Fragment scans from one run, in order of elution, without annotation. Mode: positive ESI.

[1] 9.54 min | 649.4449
{"mz": [649.447, 264.252, 622.031, 412.343, 533.456, 487.336, 559.244, 582.922, 463.961, 227.119, 430.944, 445.883, 620.860, 268.012],
 "ab": [100, 12, 9, 9, 8, 8, 8, 8, 7, 7, 7, 7, 7, 7]}

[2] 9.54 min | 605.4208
{"mz": [605.422, 513.260, 104.106, 477.220, 459.230, 184.079, 495.239, 342.355, 478.227, 442.477, 535.254, 521.267, 432.967, 474.046],
 "ab": [100, 14, 12, 12, 11, 11, 10, 10, 9, 9, 9, 9, 9, 9]}

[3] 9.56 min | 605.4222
{"mz": [605.422, 495.232, 459.238, 477.506, 305.867, 331.042, 342.307, 451.963, 563.275, 428.988, 449.268, 467.297, 403.045, 521.503],
 "ab": [100, 8, 7, 7, 6, 6, 6, 6, 6, 6, 6, 6, 6, 5]}

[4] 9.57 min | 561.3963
{"mz": [561.394, 477.219, 421.204, 444.074, 481.123, 260.866, 495.243, 250.911, 350.411, 370.392, 427.008, 297.893, 273.329, 335.814],
 "ab": [100, 13, 5, 5, 5, 5, 5, 5, 5, 5, 5, 5, 5, 5]}

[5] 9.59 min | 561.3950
{"mz": [561.395, 438.484, 445.001, 534.255, 308.766, 314.892, 421.029, 541.901, 323.038, 457.353, 184.904, 370.431, 500.450, 151.009],
 "ab": [100, 11, 7, 7, 6, 6, 6, 6, 6, 6, 6, 6, 6, 6]}

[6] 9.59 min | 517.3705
{"mz": [517.370, 445.299, 401.883, 355.001, 232.095, 395.339, 294.987, 359.240, 381.840, 446.512, 326.316, 384.274, 419.858, 435.020],
 "ab": [100, 10, 8, 8, 7, 7, 6, 6, 6, 6, 6, 6, 6, 6]}

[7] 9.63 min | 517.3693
{"mz": [517.368, 313.202, 426.178, 355.387, 275.115, 227.188, 336.022, 289.875, 340.854, 134.998, 326.974, 380.802, 474.237, 302.981],
 "ab": [100, 10, 6, 6, 6, 5, 5, 5, 5, 5, 5, 5, 5, 5]}

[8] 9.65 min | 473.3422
{"mz": [473.344, 250.940, 391.376, 310.002, 407.994, 245.066, 165.904, 384.075, 398.880, 267.806, 322.945, 352.882, 159.110, 302.323],
 "ab": [100, 9, 8, 7, 6, 6, 6, 6, 6, 6, 6, 6, 6, 5]}

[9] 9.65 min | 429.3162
{"mz": [429.317, 162.921, 296.007, 324.908, 152.051, 294.810, 329.895, 161.980, 225.016, 289.862, 172.032, 214.869, 194.875, 197.890],
 "ab": [100, 6, 6, 6, 6, 6, 6, 5, 5, 5, 5, 5, 5, 5]}

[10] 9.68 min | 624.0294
{"mz": [622.029, 540.005, 477.988, 558.016, 475.993, 393.969, 624.030, 415.973, 413.978, 541.006],
 "ab": [100, 15, 5, 4, 3, 3, 3, 3, 2, 2]}

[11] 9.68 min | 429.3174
{"mz": [429.318, 95.062, 347.148, 388.848, 396.935, 206.925, 261.126, 203.906, 338.371, 205.085, 267.937, 351.351, 251.940, 321.380],
 "ab": [100, 13, 12, 12, 12, 12, 12, 11, 11, 11, 11, 11, 10, 10]}

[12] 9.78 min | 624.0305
{"mz": [622.029, 540.006, 477.989, 558.014, 475.994, 393.970, 624.035, 415.972, 541.007, 413.975, 455.987, 351.960, 331.954],
 "ab": [100, 13, 6, 4, 4, 4, 3, 3, 3, 3, 2, 2, 2]}

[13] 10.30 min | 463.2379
{"mz": [343.190, 344.198, 361.204, 367.662, 348.960, 339.295, 379.033, 349.964, 231.150, 384.882, 154.934, 131.000, 209.941, 266.895],
 "ab": [100, 28, 25, 15, 14, 12, 11, 11, 11, 11, 10, 10, 10, 10]}

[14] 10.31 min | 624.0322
{"mz": [622.029, 540.005, 477.989, 558.015, 393.971, 475.992, 624.032, 541.007],
 "ab": [100, 13, 6, 4, 4, 3, 3, 2]}

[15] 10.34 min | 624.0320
{"mz": [622.028, 540.005, 477.990, 558.015, 455.987, 393.971, 475.994, 624.033, 415.971],
 "ab": [100, 15, 5, 4, 4, 4, 3, 3, 2]}

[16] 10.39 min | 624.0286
{"mz": [622.028, 540.005, 558.018, 477.987, 393.969, 475.992, 455.990, 415.970, 413.976],
 "ab": [100, 17, 5, 5, 3, 3, 3, 2, 2]}

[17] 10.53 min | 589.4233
{"mz": [589.428, 525.073, 518.173, 362.196, 431.899, 105.081, 131.085, 458.976, 415.174, 188.920, 318.980, 395.129, 314.080, 220.900],
 "ab": [100, 16, 11, 11, 11, 11, 11, 11, 10, 10, 10, 10, 10, 9]}

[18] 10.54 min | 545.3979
{"mz": [545.403, 382.194, 316.975, 439.698, 334.120, 426.884, 371.366, 542.976, 391.805, 355.853, 389.854, 161.011, 317.181, 328.898],
 "ab": [100, 11, 10, 10, 9, 9, 9, 9, 9, 8, 8, 8, 8, 8]}

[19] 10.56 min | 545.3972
{"mz": [545.399, 240.909, 449.466, 245.999, 245.017, 408.252, 312.058, 450.070, 184.882, 223.930, 428.415, 455.146, 342.948, 310.773],
 "ab": [100, 13, 13, 12, 12, 11, 11, 11, 11, 11, 11, 11, 10, 10]}

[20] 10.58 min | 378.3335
{"mz": [378.331, 289.994, 334.353, 205.047, 107.963, 125.096, 133.976, 146.972, 331.224, 121.106, 221.939, 197.009, 111.079, 189.005],
 "ab": [100, 14, 13, 13, 13, 13, 12, 12, 12, 12, 12, 12, 12, 12]}

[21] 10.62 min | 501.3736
{"mz": [501.374, 403.760, 499.446, 313.117, 316.982, 170.959, 358.855, 437.168, 343.097, 383.404, 340.035, 135.960, 315.885, 338.035],
 "ab": [100, 11, 11, 10, 10, 10, 10, 10, 9, 9, 9, 9, 9, 9]}

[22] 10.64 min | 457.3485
{"mz": [457.345, 415.138, 212.916, 378.855, 266.882, 392.396, 132.928, 293.175, 331.212, 399.791, 403.273, 176.102, 364.133, 425.980],
 "ab": [100, 14, 12, 12, 11, 11, 10, 10, 10, 10, 10, 10, 10, 10]}

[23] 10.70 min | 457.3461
{"mz": [457.343, 186.879, 270.910, 313.210, 329.190, 440.123, 311.190, 321.363, 196.030, 394.987, 402.031, 425.673, 204.105, 244.880],
 "ab": [100, 12, 12, 10, 10, 10, 10, 10, 10, 9, 9, 9, 9, 9]}

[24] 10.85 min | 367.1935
{"mz": [367.193, 299.190, 317.203, 218.911, 249.080, 137.029, 179.035, 177.056, 193.052, 105.001, 281.174, 288.867, 135.042, 267.081],
 "ab": [100, 15, 12, 12, 11, 10, 10, 9, 9, 9, 8, 8, 8, 7]}

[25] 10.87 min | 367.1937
{"mz": [367.192, 191.042, 179.033, 98.970, 282.190, 139.002, 177.060, 167.038, 197.050, 165.018, 119.019, 272.103, 151.008, 219.070],
 "ab": [100, 14, 9, 8, 8, 7, 7, 7, 6, 6, 6, 6, 6, 6]}

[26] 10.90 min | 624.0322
{"mz": [622.029, 540.005, 477.989, 558.017, 393.970, 455.988, 413.976, 415.972, 331.951, 475.992, 541.005],
 "ab": [100, 14, 6, 5, 4, 4, 3, 3, 2, 2, 2]}

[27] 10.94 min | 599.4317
{"mz": [337.203, 319.194, 338.208, 320.195, 355.214, 303.219, 356.214, 339.216, 321.225, 323.196],
 "ab": [100, 58, 17, 14, 10, 3, 3, 2, 2, 2]}

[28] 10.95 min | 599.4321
{"mz": [337.205, 319.195, 338.207, 320.197, 355.213, 321.199, 339.204, 321.224, 344.195, 322.222, 303.218],
 "ab": [100, 70, 21, 17, 10, 4, 3, 3, 3, 2, 2]}

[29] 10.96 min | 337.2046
{"mz": [337.206, 319.194, 199.001, 179.012, 201.002, 157.013, 170.994, 174.990, 142.987, 154.999, 140.992, 213.018, 151.010, 153.022],
 "ab": [100, 88, 41, 41, 33, 32, 30, 29, 26, 26, 24, 24, 24, 24]}

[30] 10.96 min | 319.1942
{"mz": [319.194, 133.096, 263.234, 110.974, 238.125, 317.186, 123.016, 161.059, 149.066, 97.064, 175.156, 149.139, 252.105, 143.998],
 "ab": [100, 11, 10, 9, 8, 7, 7, 7, 7, 7, 7, 7, 7, 6]}

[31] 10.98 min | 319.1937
{"mz": [319.193, 110.972, 239.092, 128.983, 159.050, 119.015, 153.023, 195.921, 159.829, 121.031, 97.100, 124.990, 143.004, 236.116],
 "ab": [100, 11, 9, 8, 7, 7, 7, 5, 5, 5, 5, 5, 5, 5]}

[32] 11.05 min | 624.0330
{"mz": [622.029, 540.004, 477.989, 558.015, 624.031, 393.975, 415.972, 413.975, 475.991, 541.011],
 "ab": [100, 11, 7, 5, 3, 3, 3, 2, 2, 2]}

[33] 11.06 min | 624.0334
{"mz": [622.029, 540.005, 477.989, 558.016, 393.971, 541.006, 475.993, 415.975, 455.990, 624.028, 331.954],
 "ab": [100, 17, 5, 4, 4, 3, 3, 3, 3, 2, 2]}

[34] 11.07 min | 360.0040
{"mz": [337.204, 319.193, 338.209, 320.192, 355.222, 176.996, 140.988, 266.883, 293.844, 126.968, 222.889, 223.139, 186.983, 242.007],
 "ab": [100, 71, 36, 30, 30, 15, 15, 13, 13, 12, 12, 12, 12, 11]}

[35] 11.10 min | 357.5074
{"mz": [337.204, 319.188, 141.958, 200.945, 211.059, 323.872, 198.066, 294.878, 221.021, 261.986, 326.154, 347.204, 170.005, 240.838],
 "ab": [100, 38, 15, 15, 14, 13, 12, 12, 12, 12, 12, 12, 12, 12]}

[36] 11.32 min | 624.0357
{"mz": [622.028, 540.005, 558.017, 477.990, 475.992, 455.983, 624.031, 393.970, 541.006, 413.975],
 "ab": [100, 14, 6, 5, 3, 3, 3, 3, 2, 2]}

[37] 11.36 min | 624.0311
{"mz": [622.029, 540.004, 477.988, 558.016, 455.986, 624.031, 475.993, 393.969, 413.975, 541.010, 415.976],
 "ab": [100, 13, 6, 4, 3, 3, 3, 2, 2, 2, 2]}

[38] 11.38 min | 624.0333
{"mz": [622.030, 540.007, 477.989, 558.015, 455.987, 393.973, 475.991, 413.978, 624.031, 541.008, 415.969],
 "ab": [100, 14, 6, 5, 4, 3, 3, 3, 3, 3, 2]}

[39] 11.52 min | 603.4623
{"mz": [339.220, 321.208, 357.234, 340.227, 322.218, 321.251, 252.104, 192.891, 78.872, 380.185, 241.036, 477.010, 461.144, 519.106],
 "ab": [100, 59, 20, 16, 13, 6, 6, 6, 6, 5, 5, 5, 5, 5]}

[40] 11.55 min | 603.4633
{"mz": [339.218, 321.210, 357.231, 340.223, 322.210, 358.236, 358.129, 320.186, 323.217, 343.201, 328.383, 423.053, 136.932, 238.875],
 "ab": [100, 77, 33, 20, 14, 8, 4, 4, 3, 3, 3, 3, 3, 3]}

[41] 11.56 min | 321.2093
{"mz": [321.212, 95.086, 247.249, 163.145, 121.100, 97.970, 172.038, 191.112, 110.983, 279.222, 269.137, 168.891, 181.057, 218.990],
 "ab": [100, 33, 32, 31, 25, 20, 20, 19, 18, 18, 18, 17, 17, 17]}

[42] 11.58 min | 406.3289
{"mz": [339.218, 321.209, 357.229, 340.226, 322.212, 360.319, 406.326, 358.231, 343.214, 187.064, 319.191, 215.102, 319.258, 320.999],
 "ab": [100, 56, 17, 14, 14, 13, 7, 6, 4, 4, 4, 3, 3, 3]}

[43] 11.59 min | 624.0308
{"mz": [622.029, 540.006, 477.988, 558.015, 624.035, 393.969, 455.984, 413.981, 475.996, 415.971, 331.953, 351.960],
 "ab": [100, 12, 6, 5, 3, 3, 3, 2, 2, 2, 2, 2]}

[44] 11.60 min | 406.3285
{"mz": [339.220, 321.208, 357.230, 340.222, 322.214, 406.328, 360.324, 363.253, 358.235, 181.054, 251.121, 324.219, 123.987, 292.109],
 "ab": [100, 79, 37, 29, 14, 8, 8, 6, 6, 5, 5, 5, 5, 5]}

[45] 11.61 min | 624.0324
{"mz": [622.029, 540.006, 477.987, 558.013, 393.970, 475.993, 413.980, 624.032, 455.988, 331.953],
 "ab": [100, 13, 6, 4, 3, 3, 3, 3, 3, 2]}

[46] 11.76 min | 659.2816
{"mz": [659.287, 193.920, 513.373, 359.119, 274.085, 407.745, 315.227, 262.163, 520.890, 556.151, 545.558, 577.056, 427.169, 544.136],
 "ab": [100, 21, 16, 13, 13, 13, 13, 12, 12, 12, 12, 12, 12, 12]}

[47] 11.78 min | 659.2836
{"mz": [659.282, 587.752, 329.137, 320.108, 158.980, 431.172, 366.389, 245.962, 413.185, 505.767, 578.482, 623.010, 331.408, 527.246],
 "ab": [100, 15, 14, 14, 13, 13, 13, 12, 12, 12, 12, 12, 12, 12]}

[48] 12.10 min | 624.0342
{"mz": [622.028, 540.005, 558.014, 477.988, 393.971, 475.992, 624.032, 455.986, 415.973, 413.976],
 "ab": [100, 13, 5, 5, 4, 4, 4, 3, 2, 2]}

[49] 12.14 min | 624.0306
{"mz": [622.028, 540.006, 477.989, 558.017, 393.970, 475.992, 455.989, 624.031, 413.979],
 "ab": [100, 11, 6, 4, 3, 3, 3, 3, 2]}

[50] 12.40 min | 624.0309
{"mz": [622.030, 540.006, 477.989, 558.016, 624.038, 455.985, 393.973, 475.994, 415.969, 541.005, 457.987, 331.954],
 "ab": [100, 15, 6, 4, 4, 3, 3, 3, 2, 2, 2, 2]}

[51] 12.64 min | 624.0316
{"mz": [622.029, 540.005, 477.988, 558.017, 393.970, 455.987, 331.953, 475.994, 413.979, 415.973, 624.035, 351.957],
 "ab": [100, 16, 8, 6, 4, 4, 4, 3, 3, 3, 3, 2]}

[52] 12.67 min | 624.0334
{"mz": [622.029, 540.005, 477.988, 558.019, 393.968, 415.975, 455.988, 624.030, 475.993, 413.975, 541.009],
 "ab": [100, 17, 6, 5, 3, 3, 3, 3, 3, 3, 2]}

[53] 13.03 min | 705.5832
{"mz": [184.073, 124.999, 185.075, 230.754, 577.755, 432.322, 450.717, 534.247, 147.078, 264.262, 334.892, 193.988, 538.649, 521.513],
 "ab": [100, 21, 15, 13, 11, 11, 11, 11, 10, 10, 10, 10, 10, 9]}

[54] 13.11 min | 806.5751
{"mz": [184.073, 665.585, 185.075, 146.980, 186.074, 366.321, 626.517, 453.688, 803.541, 580.269, 119.088, 425.722, 524.316, 404.753],
 "ab": [100, 15, 14, 11, 11, 8, 8, 7, 7, 7, 6, 6, 6, 6]}

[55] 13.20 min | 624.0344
{"mz": [622.028, 540.004, 558.016, 477.990, 475.992, 393.971, 624.035, 455.986, 413.976, 415.974, 331.956, 541.004],
 "ab": [100, 14, 6, 5, 4, 3, 3, 3, 2, 2, 2, 2]}

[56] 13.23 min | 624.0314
{"mz": [622.028, 540.006, 558.016, 477.985, 393.968, 475.991, 624.032, 455.983, 413.977, 457.985],
 "ab": [100, 16, 5, 5, 5, 4, 3, 3, 3, 2]}

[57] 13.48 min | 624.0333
{"mz": [622.028, 540.006, 477.993, 558.015, 624.031, 413.975, 393.972, 475.997],
 "ab": [100, 13, 4, 4, 3, 3, 3, 3]}

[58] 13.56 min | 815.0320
{"mz": [184.074, 815.030, 674.517, 673.518, 772.516, 651.530, 344.192, 654.581, 184.891, 792.021, 352.815, 385.270, 505.241, 515.838],
 "ab": [100, 83, 41, 30, 26, 19, 18, 17, 17, 16, 16, 16, 16, 16]}

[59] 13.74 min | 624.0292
{"mz": [622.028, 540.005, 477.990, 558.011, 393.969, 455.984, 624.035, 475.990, 415.975, 413.978],
 "ab": [100, 14, 6, 4, 4, 3, 3, 3, 2, 2]}

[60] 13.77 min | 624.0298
{"mz": [622.028, 540.004, 477.989, 558.019, 455.987, 475.994, 393.969, 624.031, 541.007],
 "ab": [100, 14, 7, 5, 5, 4, 4, 3, 3]}

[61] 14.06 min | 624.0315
{"mz": [622.029, 540.005, 477.990, 558.016, 475.992, 393.969, 624.036, 455.987, 541.010],
 "ab": [100, 13, 4, 4, 3, 3, 2, 2, 2]}

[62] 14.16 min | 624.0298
{"mz": [622.028, 540.004, 558.013, 475.991, 477.985, 624.031, 413.976, 455.990, 331.949, 541.013, 415.971],
 "ab": [100, 11, 4, 4, 4, 4, 3, 3, 3, 3, 2]}

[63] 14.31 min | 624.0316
{"mz": [622.028, 540.005, 477.990, 558.013, 413.974, 455.983, 393.970, 475.991, 624.036, 415.973, 331.954, 353.961, 541.011],
 "ab": [100, 13, 5, 5, 4, 4, 3, 3, 3, 3, 2, 2, 2]}

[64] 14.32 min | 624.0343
{"mz": [622.028, 540.003, 477.988, 393.970, 558.016, 624.036, 413.979, 455.986, 475.993, 289.943, 331.952, 541.014],
 "ab": [100, 16, 7, 7, 6, 4, 4, 4, 4, 3, 2, 2]}

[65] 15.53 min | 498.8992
{"mz": [158.963, 226.951, 497.243, 281.004, 163.150, 164.028, 192.960, 120.986, 277.916, 159.964, 250.972, 162.056, 200.993, 332.835],
 "ab": [100, 30, 15, 11, 10, 10, 10, 10, 9, 9, 9, 8, 8, 8]}

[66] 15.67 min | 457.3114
{"mz": [457.313, 455.323, 184.977, 175.037, 187.994, 226.952, 255.059, 129.987, 253.048, 158.962, 175.950, 311.299, 254.986, 262.922],
 "ab": [100, 23, 16, 15, 15, 14, 14, 13, 13, 13, 13, 12, 12, 12]}

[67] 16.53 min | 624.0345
{"mz": [622.029, 540.005, 477.990, 558.017, 475.995, 393.970, 455.986, 415.974, 624.032, 541.011],
 "ab": [100, 12, 4, 4, 4, 3, 3, 2, 2, 2]}

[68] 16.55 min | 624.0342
{"mz": [622.029, 540.004, 477.988, 475.992, 393.971, 455.986, 558.015, 624.034, 415.972],
 "ab": [100, 12, 4, 3, 3, 3, 3, 3, 2]}

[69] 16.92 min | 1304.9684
{"mz": [701.954, 703.955, 1304.984, 683.954, 702.965, 685.949, 711.954, 622.036, 266.911, 623.016, 681.975, 684.947, 713.954, 725.000],
 "ab": [100, 40, 19, 17, 15, 13, 12, 11, 10, 9, 7, 7, 7, 7]}

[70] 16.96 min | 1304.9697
{"mz": [701.955, 703.963, 1304.952, 622.024, 702.964, 683.948, 711.955, 713.957, 685.948, 1085.754, 1199.684, 704.957, 402.960, 723.019],
 "ab": [100, 66, 33, 21, 19, 19, 18, 10, 9, 8, 8, 7, 7, 7]}

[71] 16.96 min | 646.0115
{"mz": [644.008, 514.125, 646.007, 530.760, 472.206, 277.822, 499.804, 577.830, 502.468, 603.419, 480.799, 265.923, 310.159, 389.877],
 "ab": [100, 13, 12, 10, 9, 9, 9, 8, 8, 8, 8, 8, 8, 8]}

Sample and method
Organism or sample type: Mus musculus
MS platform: maXis
Preparation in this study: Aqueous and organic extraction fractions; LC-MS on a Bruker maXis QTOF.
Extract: aqueous
Study: Mouse dataset
Accession: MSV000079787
